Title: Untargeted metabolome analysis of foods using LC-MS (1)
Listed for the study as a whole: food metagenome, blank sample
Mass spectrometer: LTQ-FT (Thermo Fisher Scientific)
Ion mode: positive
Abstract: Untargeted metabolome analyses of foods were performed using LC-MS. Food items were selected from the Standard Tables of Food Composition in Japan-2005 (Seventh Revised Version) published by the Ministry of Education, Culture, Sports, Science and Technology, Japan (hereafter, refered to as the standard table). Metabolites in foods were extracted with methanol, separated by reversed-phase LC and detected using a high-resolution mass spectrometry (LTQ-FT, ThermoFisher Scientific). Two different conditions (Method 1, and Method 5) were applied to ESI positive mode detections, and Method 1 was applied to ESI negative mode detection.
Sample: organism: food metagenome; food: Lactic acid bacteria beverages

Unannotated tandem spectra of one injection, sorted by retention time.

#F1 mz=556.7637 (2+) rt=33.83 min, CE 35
433.773 34%
439.755 6%
448.757 100%
449.535 4%
457.825 7%
466.766 37%
529.022 3%
529.948 3%
538.525 33%
547.726 3%
611.115 2%
636.386 2%
687.142 2%
765.487 9%
788.605 13%
801.583 3%
914.715 3%

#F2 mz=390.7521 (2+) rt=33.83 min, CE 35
244.198 66%
245.222 3%
341.285 38%
342.412 6%
382.054 4%
440.323 46%
441.325 9%
537.406 100%
538.423 30%
553.431 3%
634.533 3%

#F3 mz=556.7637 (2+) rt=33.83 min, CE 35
394.871 2%
433.905 44%
439.686 4%
440.412 3%
448.855 100%
457.901 17%
466.913 38%
530.088 3%
538.773 28%
547.798 3%
765.520 3%
788.630 11%
789.538 3%
801.361 2%

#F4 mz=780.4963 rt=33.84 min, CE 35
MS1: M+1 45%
244.119 34%
323.290 17%
393.754 5%
440.224 52%
441.319 7%
509.428 5%
510.544 7%
519.521 14%
520.339 10%
521.457 6%
537.423 100%
538.443 39%
553.437 9%
554.429 5%
634.562 7%
763.218 18%
764.292 9%
764.992 9%

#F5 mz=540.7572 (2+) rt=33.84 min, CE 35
378.823 11%
410.425 3%
417.807 32%
418.438 4%
432.830 100%
433.509 18%
441.673 3%
451.075 3%
459.987 5%
491.994 2%
522.926 56%
524.076 2%
529.138 2%
531.801 54%
638.301 2%
652.564 5%
756.426 3%

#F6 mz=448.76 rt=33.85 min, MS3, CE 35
243.229 8%
260.952 8%
318.665 4%
360.134 2%
374.226 8%
383.408 23%
425.939 4%
430.810 12%
433.722 3%
439.820 100%

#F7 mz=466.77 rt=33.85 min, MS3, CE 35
243.227 17%
261.032 10%
323.475 2%
401.306 7%
403.236 13%
424.953 12%
425.630 2%
426.241 3%
430.731 7%
433.778 26%
436.442 2%
439.734 29%
440.831 5%
448.753 100%
449.449 5%
450.110 3%
457.886 21%

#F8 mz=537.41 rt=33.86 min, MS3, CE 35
306.210 5%
310.154 2%
323.303 54%
341.378 7%
393.361 7%
409.386 5%
422.541 8%
424.380 9%
440.500 4%
509.531 10%
519.420 100%
520.363 6%

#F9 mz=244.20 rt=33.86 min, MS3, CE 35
130.053 19%
147.018 84%
227.039 100%

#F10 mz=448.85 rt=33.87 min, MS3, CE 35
131.942 5%
243.135 7%
261.245 4%
333.282 2%
360.221 4%
374.451 15%
383.320 31%
430.792 22%
439.904 100%

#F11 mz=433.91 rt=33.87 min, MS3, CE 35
132.005 12%
225.137 3%
243.239 21%
244.179 3%
261.034 27%
261.928 2%
303.560 11%
354.924 9%
368.210 100%
368.816 15%
372.228 2%
377.329 3%
410.894 5%
416.366 31%
424.876 87%
425.913 3%
428.528 4%

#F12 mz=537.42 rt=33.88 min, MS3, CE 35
196.998 3%
323.386 11%
342.422 3%
393.238 9%
409.312 11%
422.396 8%
424.836 3%
501.584 2%
509.559 6%
519.495 100%
520.464 5%
